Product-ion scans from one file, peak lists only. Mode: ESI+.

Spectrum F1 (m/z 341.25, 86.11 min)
{121.0572; 4% | 247.2693; 7% | 323.2405; 100%}

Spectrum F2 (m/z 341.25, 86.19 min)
{245.1962; 5% | 247.2605; 7% | 323.2430; 100%}

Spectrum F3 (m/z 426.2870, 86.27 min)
{121.0074; 20% | 171.0530; 11% | 245.1060; 23% | 268.1525; 10% | 313.9893; 18% | 318.1422; 31% | 330.1169; 13% | 333.3525; 11% | 366.3865; 11% | 384.9819; 23% | 391.3543; 17% | 407.1256; 10% | 408.2806; 100% | 409.3926; 42%}

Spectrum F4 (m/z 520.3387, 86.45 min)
{184.0367; 89% | 502.4209; 100%}

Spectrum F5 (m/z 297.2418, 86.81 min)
{221.1799; 4% | 237.2525; 3% | 239.2038; 13% | 261.2733; 6% | 279.2299; 100%}

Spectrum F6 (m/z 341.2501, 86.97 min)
{135.1019; 4% | 247.2765; 9% | 299.2331; 4% | 305.1685; 3% | 323.2479; 100%}

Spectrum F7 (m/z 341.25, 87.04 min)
{120.9699; 3% | 135.0945; 3% | 247.2670; 8% | 299.3070; 6% | 323.2470; 100%}

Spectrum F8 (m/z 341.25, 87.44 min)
{120.9530; 3% | 247.2501; 8% | 259.1317; 4% | 299.3283; 5% | 313.2898; 3% | 323.2444; 100%}

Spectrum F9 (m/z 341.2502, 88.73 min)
{247.2402; 5% | 305.2239; 4% | 323.2432; 100%}

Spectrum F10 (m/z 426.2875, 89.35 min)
{211.2685; 7% | 225.0251; 15% | 240.1937; 10% | 264.0544; 6% | 281.3308; 18% | 324.3432; 7% | 343.4026; 6% | 366.4368; 9% | 381.1585; 22% | 392.3036; 10% | 395.3177; 30% | 407.3856; 16% | 408.2826; 100% | 409.2796; 8%}

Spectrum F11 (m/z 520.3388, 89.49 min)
{184.0662; 13% | 502.4823; 100%}

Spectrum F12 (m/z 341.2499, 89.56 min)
{205.0144; 4% | 305.0572; 9% | 323.2433; 100%}

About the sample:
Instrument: LTQ-FT
